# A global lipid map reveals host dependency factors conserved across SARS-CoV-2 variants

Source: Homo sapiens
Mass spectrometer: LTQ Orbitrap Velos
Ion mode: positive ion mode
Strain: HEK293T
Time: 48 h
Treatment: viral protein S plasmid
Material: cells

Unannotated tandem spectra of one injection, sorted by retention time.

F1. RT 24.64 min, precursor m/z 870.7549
idx	peak_mz	Height
1	794.6282	100
2	812.6997	26
3	632.5613	19
4	812.0625	14
5	184.0174	13
6	650.5103	8
7	813.8060	3
8	795.3065	2
9	810.9097	1
10	651.9600	1

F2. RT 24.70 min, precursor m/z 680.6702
idx	peak_mz	Height
1	622.4437	100
2	662.5433	90
3	663.4583	67
4	604.6381	67
5	621.1762	35
6	338.3627	14
7	612.8196	14
8	590.6013	13
9	644.7162	13
10	429.4211	11
11	526.4339	10
12	606.5703	9
13	352.3751	8
14	603.9314	8
15	660.9796	7
16	453.4657	7
17	184.1672	7
18	624.4910	7
19	253.9584	7
20	561.3491	5
21	551.2511	5
22	645.6615	5

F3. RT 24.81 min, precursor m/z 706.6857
idx	peak_mz	Height
1	184.0744	100
2	356.3590	6
3	506.3353	5
4	580.3708	4
5	683.7695	4
6	225.8985	4
7	376.9694	4
8	605.6709	4
9	295.3341	3
10	489.1736	3
11	201.1016	3
12	660.5460	3
13	234.0174	3
14	186.1005	3
15	95.0861	3
16	128.8826	3
17	470.7146	3

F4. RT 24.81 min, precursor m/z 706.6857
idx	peak_mz	Height
1	184.0403	100
2	580.4193	97
3	675.6685	48
4	688.7080	45
5	630.5030	37
6	648.5915	25
7	579.4691	17
8	565.7523	15
9	624.6198	13
10	357.6951	12
11	651.7919	11
12	314.2961	11
13	605.6649	8
14	441.3366	6
15	335.2095	6
16	661.5876	6
17	687.8328	6
18	521.4869	5
19	397.2643	5
20	253.2136	5
21	423.3525	5
22	560.4733	4

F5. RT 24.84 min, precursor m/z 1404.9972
idx	peak_mz	Height
1	1405.0101	100
2	1387.1367	35
3	1361.7067	27
4	1344.8708	26
5	1343.3243	17
6	1357.6724	15
7	839.5138	15
8	1386.0740	14
9	858.6854	13
10	1068.8781	13
11	816.3560	12
12	840.3569	12
13	1070.5659	12
14	1372.5623	11
15	843.4695	10
16	1389.2271	9
17	793.5861	9
18	800.3799	9
19	1332.5708	8
20	1360.3267	8
21	844.5138	8
22	406.1106	8

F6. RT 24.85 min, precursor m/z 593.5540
idx	peak_mz	Height
1	253.1678	100
2	309.3223	93
3	267.1858	92
4	327.3404	33
5	249.2398	23
6	137.0412	22
7	310.3109	22
8	151.0431	19
9	575.5830	18
10	123.0065	18
11	239.2785	16
12	165.1443	14
13	235.2788	11
14	281.3191	11
15	511.4621	10
16	179.0652	7
17	153.1639	6
18	323.3128	6
19	312.3674	6
20	193.1364	5
21	311.2563	5
22	574.4828	5

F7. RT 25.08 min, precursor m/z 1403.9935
idx	peak_mz	Height
1	825.4109	100
2	811.4474	80
3	1386.1808	80
4	795.3751	47
5	1345.5548	39
6	837.7083	38
7	799.5039	38
8	823.3512	35
9	771.4708	33
10	827.6066	31
11	1043.6346	30
12	843.2241	27
13	752.5879	17
14	609.5123	11
15	1253.9105	8

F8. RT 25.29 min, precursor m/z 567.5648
idx	peak_mz	Height
1	310.1313	100
2	292.3217	30
3	311.2855	29
4	169.2126	29
5	183.1063	23
6	155.1210	21
7	142.1720	17
8	128.1351	16
9	549.5490	11
10	257.0864	10
11	127.1569	9
12	239.1820	8
13	193.2334	5
14	258.3208	5
15	507.4718	4
16	429.4160	4
17	207.2526	4
18	511.2631	3
19	226.1652	3
20	531.4512	3
21	135.0989	3
22	475.7125	3

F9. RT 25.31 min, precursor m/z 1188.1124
idx	peak_mz	Height
1	875.7303	100
2	874.7271	37
3	1170.8729	36
4	1170.0001	23
5	613.3360	22
6	1127.8665	17
7	849.6536	14
8	605.5659	12
9	575.7113	11
10	1168.8267	10
11	1105.9435	10
12	1071.8019	10
13	1152.2341	10
14	1048.7551	10
15	1115.8004	10
16	891.4756	8
17	1120.9791	8
18	355.7070	8
19	562.5394	8
20	961.7576	8
21	854.1139	8
22	499.0630	8

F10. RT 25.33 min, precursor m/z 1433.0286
idx	peak_mz	Height
1	871.4509	100
2	859.4935	99
3	885.3470	83
4	841.4401	63
5	827.4861	45
6	873.6252	40
7	853.4585	37
8	831.5472	31
9	899.4006	29
10	855.4723	27
11	845.3933	27
12	839.4369	26
13	813.5336	22
14	549.5530	22
15	881.5007	22
16	857.4740	22
17	867.4761	18
18	575.4469	14
19	1416.0872	14
20	876.8885	12
21	577.6071	12
22	1415.2792	10

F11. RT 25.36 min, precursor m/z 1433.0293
idx	peak_mz	Height
1	872.5165	100
2	886.6193	69
3	853.6727	59
4	868.4481	46
5	867.5582	40
6	838.3691	35
7	1127.1060	33
8	825.6366	33
9	549.5009	31
10	839.5250	31
11	1374.9982	30
12	854.4182	29
13	1098.6949	28
14	1342.9524	26
15	843.3042	24
16	1355.2312	24
17	1371.4625	23
18	898.5269	22
19	858.4337	22
20	1270.9828	22
21	836.4824	21
22	1177.7563	21

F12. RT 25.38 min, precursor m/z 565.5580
idx	peak_mz	Height
1	309.2761	100
2	291.3474	71
3	281.3042	53
4	253.2236	46
5	239.2073	38
6	169.1977	36
7	547.5813	27
8	113.0637	20
9	211.2576	10
10	548.4417	10
11	137.1524	8
12	123.1578	7
13	505.4323	6
14	225.2722	6
15	477.1352	5
16	257.3190	5
17	270.3390	4
18	466.3830	4
19	537.6818	3
20	125.1617	3
21	179.1250	3
22	483.3513	3

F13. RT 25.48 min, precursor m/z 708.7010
idx	peak_mz	Height
1	632.6979	100
2	650.6664	49
3	708.7090	48
4	690.8223	9
5	689.8065	5
6	676.8314	5
7	623.5372	5
8	648.7178	5
9	651.3676	4
10	655.4599	4
11	184.1093	4
12	595.5609	4
13	517.7634	4
14	358.4218	3
15	552.8708	3
16	354.6702	3
17	675.7197	3
18	191.2292	3
19	663.4680	3
20	320.3521	3
21	551.6956	3
22	605.3448	2

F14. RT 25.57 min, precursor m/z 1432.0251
idx	peak_mz	Height
1	857.4104	100
2	897.7070	85
3	871.5986	75
4	1387.3890	71
5	1414.4335	67
6	839.6328	64
7	823.2443	64
8	575.4983	57
9	853.5249	53
10	879.4857	46
11	885.6910	43
12	1337.6332	41
13	1181.5780	35
14	872.2111	23
15	891.4874	23
16	848.8038	23
17	610.6508	22
18	1255.7330	17
19	703.4968	15
20	867.6099	15
21	663.3995	12
22	837.5677	12

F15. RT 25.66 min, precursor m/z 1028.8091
idx	peak_mz	Height
1	764.5339	100
2	968.5816	53
3	504.3832	46
4	969.7947	36
5	1010.7575	28
6	998.9031	28
7	845.8068	24
8	746.5989	21
9	522.4449	14
10	997.1114	11
11	792.6508	10
12	946.6735	10
13	682.5447	10
14	1009.8950	9
15	984.8398	8
16	960.6209	7
17	982.8597	7
18	757.5320	7
19	844.9872	6
20	776.6115	6
21	970.9062	5
22	879.0164	5

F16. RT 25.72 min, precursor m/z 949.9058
idx	peak_mz	Height
1	399.3604	100
2	605.6017	73
3	338.3074	18
4	268.3015	8
5	949.9069	3
6	132.0664	2

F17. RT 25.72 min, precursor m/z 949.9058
idx	peak_mz	Height
1	605.8903	100
2	400.0051	50
3	399.3929	39
4	931.8808	2
5	338.4034	2

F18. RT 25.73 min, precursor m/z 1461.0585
idx	peak_mz	Height
1	887.5070	100
2	885.4449	98
3	873.4524	69
4	871.4215	58
5	899.4943	56
6	859.4597	55
7	867.5179	53
8	855.4686	53
9	869.4149	40
10	881.4589	36
11	841.3884	32
12	853.4727	19
13	589.3755	19
14	603.5046	17
15	886.5632	16
16	1444.1759	13
17	577.4910	13
18	913.6302	11
19	854.4945	9
20	575.4001	8
21	563.2798	8
22	901.4839	8

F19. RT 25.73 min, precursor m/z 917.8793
idx	peak_mz	Height
1	367.3340	100
2	605.6016	42
3	917.8807	37
4	338.3073	8
5	268.3016	5
6	618.5975	2
7	101.9854	2
8	171.1138	1
9	580.5827	1

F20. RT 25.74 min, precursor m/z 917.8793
idx	peak_mz	Height
1	605.6165	100
2	899.8367	26
3	618.5920	4
4	580.5845	3
5	338.3551	3
6	268.2769	2
7	587.6856	1

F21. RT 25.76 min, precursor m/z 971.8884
idx	peak_mz	Height
1	939.9730	100
2	940.9595	45
3	840.9324	5
4	953.9655	4
5	895.9391	4
6	634.6956	2
7	954.9385	2

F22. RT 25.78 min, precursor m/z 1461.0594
idx	peak_mz	Height
1	885.4979	100
2	872.5275	96
3	886.5117	84
4	854.5000	68
5	871.5586	61
6	868.5348	57
7	867.5276	42
8	853.4203	40
9	576.6915	31
10	839.6312	27
11	870.6785	20
12	858.5411	18
13	899.4266	16
14	1403.0011	15
15	840.4951	15
16	879.4576	15
17	884.5785	13
18	1260.7739	13
19	857.6870	12
20	562.7070	12
21	1192.9294	12
22	882.4167	12

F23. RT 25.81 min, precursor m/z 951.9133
idx	peak_mz	Height
1	400.3634	100
2	399.3602	81
3	606.6041	74
4	607.6078	70
5	401.3664	36
6	605.6011	20
7	339.3103	17
8	338.3071	15
9	951.9147	9
10	268.3012	9
11	269.3052	7
12	340.3147	5
13	184.0742	4
14	132.0663	3
15	270.3074	2
16	588.5943	1

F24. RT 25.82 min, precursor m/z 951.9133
idx	peak_mz	Height
1	607.6139	100
2	606.6336	96
3	400.3578	66
4	399.3340	54
5	605.6155	30
6	401.3493	27
7	933.8054	5
8	268.2646	3
9	892.6533	3
10	269.2531	2
11	339.3844	1
12	891.7147	1

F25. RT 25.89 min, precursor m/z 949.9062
idx	peak_mz	Height
1	399.3600	100
2	605.6009	75
3	338.3070	16
4	146.9825	14
5	766.6795	11
6	268.3013	7
7	744.6977	5
8	890.6732	4
9	949.9072	4
10	132.0663	2
11	765.6759	1

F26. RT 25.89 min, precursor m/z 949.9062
idx	peak_mz	Height
1	605.9158	100
2	399.3464	33
3	890.6966	23
4	766.6742	4
5	605.2565	4
6	889.7867	3
7	931.7964	1
8	399.9644	1

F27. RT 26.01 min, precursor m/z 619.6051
idx	peak_mz	Height
1	281.2036	100
2	363.3678	91
3	601.6169	46
4	345.4145	44
5	307.2805	39
6	309.3637	37
7	321.3057	34
8	225.2516	34
9	379.4120	31
10	377.4305	28
11	559.3613	24
12	293.2514	17
13	149.1677	16
14	600.6767	16
15	137.1210	14
16	303.3221	13
17	141.0996	13
18	155.1837	13
19	205.2499	13
20	219.2010	12
21	151.1330	12
22	261.3091	11

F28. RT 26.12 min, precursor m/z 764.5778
idx	peak_mz	Height
1	493.3995	100
2	547.4484	38
3	746.5425	33
4	465.3311	31
5	575.4876	29
6	747.5831	20
7	745.5677	17
8	519.4901	14
9	521.5142	14
10	495.3786	10
11	603.4894	4
12	497.5071	3
13	623.6185	2
14	268.3076	2
15	579.5926	2
16	507.4761	2
17	729.6705	2
18	704.4800	2
19	728.5688	2
20	748.5598	2
21	663.2739	1

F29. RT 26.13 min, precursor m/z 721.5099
idx	peak_mz	Height
1	184.0745	100
2	185.0791	14
3	689.6695	8
4	608.6709	7
5	327.0870	7
6	613.8229	7
7	224.9679	6
8	212.0460	6
9	211.0277	6
10	109.0921	6
11	682.8809	6
12	323.3531	6
13	206.7760	6
14	317.3546	6

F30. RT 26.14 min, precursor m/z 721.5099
idx	peak_mz	Height
1	184.0716	100
2	437.1483	62
3	703.6100	58
4	397.3201	51
5	595.2945	50
6	702.7090	39
7	661.6922	27
8	663.5714	21
9	704.6165	19
10	519.4465	18
11	653.4858	16
12	185.0609	16
13	493.3314	15
14	491.4926	15
15	597.5464	14
16	662.9362	14
17	581.6118	13
18	659.4857	13
19	467.2526	11
20	465.3409	11
21	623.4684	10
22	409.4000	10

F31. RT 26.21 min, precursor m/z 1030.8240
idx	peak_mz	Height
1	1030.8114	100
2	766.6749	48
3	948.7571	32
4	504.4058	18
5	970.8119	16
6	962.8110	16
7	847.8393	15
8	748.5679	11
9	971.8130	10
10	1012.3353	9
11	1000.7907	6
12	1013.8928	6
13	972.6924	5
14	986.8763	5
15	954.8990	5
16	522.4235	5
17	969.9094	4
18	940.7556	4
19	846.9014	4
20	985.8569	4
21	989.7413	4
22	988.8369	4

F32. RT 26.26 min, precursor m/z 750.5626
idx	peak_mz	Height
1	707.6012	100
2	732.7026	89
3	692.6602	58
4	626.6865	46
5	364.3304	42
6	184.0834	41
7	733.6959	37
8	387.3311	33
9	495.4984	30
10	663.4018	25
11	607.4117	25
12	690.4825	23
13	390.3792	23
14	668.3503	23
15	493.4999	22
16	609.6658	22
17	691.7686	20
18	507.5393	19
19	185.1025	18
20	706.7497	18
21	466.3804	17
22	522.6415	17

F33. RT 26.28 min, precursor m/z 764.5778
idx	peak_mz	Height
1	493.4463	100
2	491.3977	57
3	467.4372	51
4	575.5359	49
5	465.4221	43
6	746.6216	40
7	549.5196	35
8	519.4771	30
9	521.5087	29
10	577.5438	28
11	747.6877	28
12	547.4896	26
13	745.6306	23
14	523.4885	15
15	603.5940	13
16	495.5996	4
17	507.5010	4
18	492.3995	3
19	663.6177	3
20	463.3223	2
21	706.6086	2
22	705.5710	2

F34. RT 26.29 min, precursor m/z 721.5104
idx	peak_mz	Height
1	184.0744	100
2	185.0776	12
3	614.3451	10
4	152.1060	8
5	573.9697	6
6	130.9611	6
7	465.8264	6
8	337.7823	6
9	453.6666	6
10	651.1871	5
11	324.0114	5
12	252.1639	5
13	367.0002	5
14	643.3883	5
15	515.5150	5
16	650.5866	5
17	140.8260	5
18	143.9225	5
19	195.8009	5
20	136.8459	5
21	163.0929	5
22	128.9429	5

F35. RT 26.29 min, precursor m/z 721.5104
idx	peak_mz	Height
1	184.0055	100
2	703.7872	47
3	595.4310	42
4	397.3973	42
5	663.4322	33
6	437.1909	33
7	562.4712	24
8	702.8591	24
9	366.3751	15
10	639.4698	15
11	653.5384	14
12	704.6979	13
13	661.3813	12
14	465.1812	12
15	649.5320	11
16	685.5430	10
17	505.5139	10
18	185.1627	8
19	564.8593	8
20	540.4564	8
21	623.6919	8
22	597.5045	7

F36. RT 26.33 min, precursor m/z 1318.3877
idx	peak_mz	Height
1	1301.0988	100
2	687.2340	89
3	1253.0026	58
4	594.4503	52
5	1231.2124	36
6	1220.2764	33
7	1304.0903	29
8	995.0236	26
9	1157.8730	24
10	1152.3456	24
11	787.6022	22
12	1035.0126	19
13	984.8610	19
14	770.7546	15
15	1188.2034	12
16	1301.8767	11
17	744.5737	9
18	1269.9886	3

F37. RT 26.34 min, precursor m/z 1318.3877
idx	peak_mz	Height
1	1300.1149	100
2	959.9426	80
3	1228.0033	77
4	1104.3125	65
5	1279.1118	62
6	1261.9597	59
7	712.6887	53
8	1050.2202	52
9	1267.0321	43
10	1248.3883	38
11	1260.9543	35
12	1118.3286	33
13	766.7058	26
14	1316.4613	15
15	1288.8491	14
16	1257.1372	13
17	1011.9624	9
18	1164.7693	8
19	1300.8180	7

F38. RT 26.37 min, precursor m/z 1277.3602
idx	peak_mz	Height
1	429.0321	100
2	355.1315	62
3	1261.1252	52
4	1260.0592	41
5	430.1997	35
6	1242.8850	34
7	431.1144	33
8	505.1285	31
9	280.9259	25
10	503.2059	24
11	357.0796	23
12	1135.0317	21
13	341.1560	20
14	324.9992	19
15	504.2159	17
16	281.9171	17
17	1221.0261	15
18	881.9131	14
19	1234.7124	13
20	327.0184	13
21	983.6425	13
22	356.1447	12

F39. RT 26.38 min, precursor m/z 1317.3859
idx	peak_mz	Height
1	1299.0657	100
2	1299.9781	45
3	1081.3531	12
4	1256.9928	11
5	948.8179	9
6	1301.8960	9
7	1089.1154	8
8	1049.6310	7
9	686.2905	7
10	1038.6127	7
11	1300.5988	6
12	766.6354	6
13	786.3575	5
14	1232.5190	5
15	1255.1938	5
16	1274.4531	4
17	1242.8894	4
18	1217.4817	4
19	1284.2228	3
20	1285.1853	3
21	1267.0548	3
22	1039.8678	2

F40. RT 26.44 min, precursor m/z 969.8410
idx	peak_mz	Height
1	184.0745	100
2	418.2828	4
3	262.0097	4
4	374.9203	3
5	272.7963	3
6	754.7196	3
7	818.4831	3
8	651.6092	3
9	98.0431	3
10	554.1671	3
11	664.4460	3
12	424.9734	3
13	936.9165	3
14	583.5949	3
15	179.2240	3
16	92.0999	3
17	647.1757	3
18	284.7083	3
19	622.8991	3
20	605.2501	3
21	147.1759	3
22	248.3004	3

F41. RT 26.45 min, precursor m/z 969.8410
idx	peak_mz	Height
1	685.5780	100
2	909.7146	14
3	684.9597	8
4	911.7773	7
5	887.6301	6
6	713.7839	6
7	952.7354	5
8	951.8865	4
9	911.0244	3
10	502.6852	2
11	881.6339	2
12	623.5693	2
13	845.7352	2
14	786.8242	2
15	717.5158	2
16	837.8465	1
17	686.4163	1
18	698.4338	1
19	839.6425	1
20	905.9498	1
21	755.6721	1
22	940.7289	1

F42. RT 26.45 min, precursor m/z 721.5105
idx	peak_mz	Height
1	184.0438	100
2	437.2257	53
3	581.5906	39
4	703.8152	36
5	397.3187	36
6	663.5399	34
7	703.0923	32
8	639.4845	26
9	636.2870	24
10	661.6703	21
11	661.0319	20
12	595.2956	18
13	597.7230	14
14	575.5098	14
15	692.6191	11
16	479.4906	11
17	601.6614	10
18	617.6527	10
19	585.2871	10
20	364.3224	10
21	693.4991	9
22	465.2993	9

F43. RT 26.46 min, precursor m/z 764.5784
idx	peak_mz	Height
1	746.5793	100
2	493.4209	51
3	745.6285	44
4	521.5334	38
5	495.5211	37
6	549.5841	32
7	491.4581	23
8	465.3705	21
9	467.4626	19
10	519.4094	17
11	523.5267	16
12	577.5262	16
13	547.4584	13
14	747.6229	12
15	663.6688	10
16	551.5861	10
17	706.6967	9
18	623.7328	7
19	497.6868	6
20	682.3032	6
21	729.6988	6
22	748.3633	5

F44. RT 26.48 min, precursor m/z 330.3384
idx	peak_mz	Height
1	119.1233	100
2	199.1416	80
3	262.9893	79
4	248.0734	78
5	245.0826	71
6	118.1542	68
7	313.2455	67
8	272.3093	55
9	100.0905	32
10	241.2086	21
11	75.9899	18
12	249.0279	16
13	221.0139	13
14	253.1685	12
15	103.0569	7
16	212.1269	6

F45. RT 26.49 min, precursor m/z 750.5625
idx	peak_mz	Height
1	732.7839	100
2	707.5074	64
3	626.6960	62
4	663.6495	50
5	387.4459	40
6	692.5041	40
7	731.7388	30
8	364.1758	26
9	390.3368	23
10	652.6838	21
11	714.7514	18
12	733.6200	17
13	392.3027	16
14	682.2870	16
15	690.6434	13
16	668.3223	13
17	609.7938	12
18	522.6404	12
19	705.9441	12
20	665.6597	11
21	689.8934	11
22	414.4792	9

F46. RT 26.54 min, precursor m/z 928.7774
idx	peak_mz	Height
1	910.7424	100
2	911.8790	26
3	643.7668	25
4	644.7284	24
5	690.7388	20
6	672.7853	16
7	868.9140	12
8	645.7540	11
9	628.5947	11
10	496.5408	10
11	796.6877	8
12	869.9635	8
13	627.7870	8
14	323.3232	7
15	898.9675	7
16	617.7239	6
17	646.6435	6
18	893.6959	6
19	745.8836	5
20	605.6186	5
21	658.7896	4
22	478.3976	4

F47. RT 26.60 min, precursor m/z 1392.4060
idx	peak_mz	Height
1	1375.5394	100
2	1350.2953	46
3	1333.4346	38
4	1363.1569	32
5	854.4116	31
6	812.6964	23
7	1086.8607	21
8	1366.8711	15
9	1311.2948	14
10	1376.4429	13
11	1342.1873	9
12	1349.4531	9
13	846.6747	8
14	1352.0634	7
15	532.2831	6
16	1335.6989	6
17	1014.8459	6
18	1232.0254	5
19	1356.7289	5
20	883.8350	4
21	1260.9286	3
22	1329.8452	3

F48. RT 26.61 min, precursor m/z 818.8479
idx	peak_mz	Height
1	552.1481	100
2	551.5472	90
3	268.3185	33
4	605.6265	14
5	800.8994	2
6	533.5895	1

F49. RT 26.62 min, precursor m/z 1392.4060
idx	peak_mz	Height
1	1374.2396	100
2	1375.0616	87
3	846.7162	37
4	845.5776	35
5	1260.6560	32
6	871.3350	19
7	1361.8302	17
8	1292.2146	14
9	1356.0270	13
10	1328.3905	12
11	1135.7365	11
12	1303.1407	11
13	1371.2135	10
14	782.7637	10
15	1309.2173	10
16	1263.7899	9
17	966.9518	8
18	1069.8867	6
19	976.8485	5

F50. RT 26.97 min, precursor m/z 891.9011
idx	peak_mz	Height
1	341.3547	100
2	605.6018	74
3	338.3075	15
4	268.3015	7
5	891.9046	4

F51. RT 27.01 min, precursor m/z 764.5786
idx	peak_mz	Height
1	746.5996	100
2	745.5757	33
3	705.4584	21
4	623.5286	21
5	497.4945	20
6	706.4426	18
7	747.4563	16
8	704.7404	16
9	663.5202	15
10	748.6009	14
11	721.3446	13
12	579.5820	11
13	521.5977	9
14	491.3890	9
15	512.3101	8
16	728.6550	8
17	519.5297	8
18	621.9901	8
19	338.6628	7
20	719.7719	7
21	624.4658	7
22	520.5966	7

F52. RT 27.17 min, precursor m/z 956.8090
idx	peak_mz	Height
1	718.6859	100
2	657.5519	85
3	700.6645	84
4	658.6094	73
5	938.8899	56
6	478.4054	47
7	672.6620	29
8	496.4259	27
9	910.7845	26
10	524.4060	20
11	896.6204	18
12	898.5872	16
13	773.8607	16
14	671.6108	16
15	632.7762	15
16	940.0677	14
17	450.4683	12
18	913.7740	12
19	673.6207	12
20	627.4868	11
21	506.4667	10
22	842.8799	10

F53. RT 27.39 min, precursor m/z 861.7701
idx	peak_mz	Height
1	605.5137	100
2	633.5538	58
3	184.0747	40
4	801.6966	34
5	198.1871	26
6	606.5239	25
7	634.5505	23
8	567.3969	21
9	450.7607	16
10	122.0673	16
11	159.9443	16
12	324.2057	16
13	573.1171	16
14	765.0637	16
15	355.3607	15
16	526.2012	14
17	272.0039	14
18	324.1158	14
19	402.9156	14
20	95.0864	14
21	799.5095	14
22	711.4188	13

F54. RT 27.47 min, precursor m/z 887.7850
idx	peak_mz	Height
1	184.0741	100
2	631.5371	54
3	571.2599	31
4	760.5221	31
5	566.0925	29
6	669.5684	28
7	218.9246	27
8	163.8559	25
9	425.2605	24
10	155.0892	24
11	164.9626	24
12	366.7685	24
13	359.9132	24
14	345.8586	24
15	189.9135	24
16	100.0005	23
17	402.8722	23
18	201.2189	23
19	121.0607	23
20	189.9876	23
21	109.8581	22

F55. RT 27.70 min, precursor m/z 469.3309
idx	peak_mz	Height
1	329.1911	100
2	469.3278	76
3	451.3282	13
4	387.2860	13
5	411.2828	11
6	409.4704	8
7	452.4944	6
8	352.4315	5
9	269.2600	5
10	381.4040	4
11	337.6505	4
12	189.0645	3
13	171.0664	3
14	413.4838	3
15	395.4805	3
16	211.2551	3
17	331.3001	3
18	156.1224	2
19	441.4485	2
20	227.2243	2
21	283.7864	2
22	401.1837	2

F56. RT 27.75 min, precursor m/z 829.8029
idx	peak_mz	Height
1	570.5509	100
2	523.4753	42
3	225.2227	13
4	272.2982	9
5	95.0861	8
6	571.5542	7
7	109.1018	5
8	524.4786	4
9	123.1176	3
10	299.2599	3
11	254.2875	3
12	135.1177	3
13	121.1019	3
14	97.1021	2
15	111.1177	2
16	137.1332	2
17	207.2120	2
18	149.1334	1
19	569.5462	1
20	125.1332	1
21	346.3352	1
22	570.6832	1

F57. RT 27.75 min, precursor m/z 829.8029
idx	peak_mz	Height
1	570.6132	100
2	523.8755	95
3	571.3906	35
4	812.8553	7
5	600.5676	2
6	572.5324	1
7	524.6377	1
8	812.2203	1
9	546.6414	1
10	569.1593	1

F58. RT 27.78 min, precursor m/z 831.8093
idx	peak_mz	Height
1	572.5981	100
2	571.6127	97
3	570.6025	32
4	524.5472	23
5	525.5284	20
6	814.8911	8
7	523.5428	8
8	575.4915	3
9	813.7603	2
10	603.5786	1
11	549.6022	1
12	573.5854	1

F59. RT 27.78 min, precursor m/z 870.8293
idx	peak_mz	Height
1	569.5409	100
2	597.7480	87
3	852.6368	68
4	802.6572	59
5	824.8138	43
6	551.6099	40
7	669.6268	29
8	296.2812	29
9	764.0455	28
10	752.6152	24
11	714.8566	23
12	392.4433	22
13	322.2518	21
14	812.6263	20
15	810.7854	20
16	577.6217	19
17	811.7832	19
18	783.9000	18
19	389.4667	17
20	589.5269	17
21	428.4877	16
22	587.8174	15

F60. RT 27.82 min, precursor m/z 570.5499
idx	peak_mz	Height
1	272.3342	100
2	225.1993	47
3	254.3094	25
4	328.3715	12
5	299.2819	11
6	496.5012	10
7	135.1010	10
8	149.1349	6
9	121.0774	6
10	137.1021	5
11	207.2468	4
12	172.2186	4
13	151.1578	4
14	163.1390	3
15	125.1591	3
16	158.2047	3
17	514.5844	2
18	283.2998	2
19	153.1201	2
20	346.3447	1
21	122.1031	1
22	243.2948	1

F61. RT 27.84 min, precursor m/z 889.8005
idx	peak_mz	Height
1	633.5513	100
2	603.5843	75
3	339.3393	75
4	341.3543	70
5	184.0757	62
6	800.2674	44
7	264.9268	43
8	667.0840	39
9	353.9354	38
10	229.0620	38
11	818.9626	38
12	878.0270	37
13	402.3171	36
14	663.8140	36
15	198.8257	35
16	126.9853	34
17	98.8647	33
18	219.2629	33
19	292.1599	32
20	218.9137	31

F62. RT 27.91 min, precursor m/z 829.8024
idx	peak_mz	Height
1	570.5595	100
2	523.4660	26
3	572.4857	16
4	571.4749	7
5	573.4778	6
6	569.6965	6
7	574.4917	6
8	600.5073	5
9	812.7443	4
10	546.4666	3
11	599.5402	2
12	550.4962	2
13	575.4949	2
14	601.4943	1
15	545.4545	1
16	552.6188	1
17	524.6010	1

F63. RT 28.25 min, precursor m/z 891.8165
idx	peak_mz	Height
1	341.3542	100
2	605.6009	70
3	338.3068	14
4	268.3015	7
5	311.2391	2
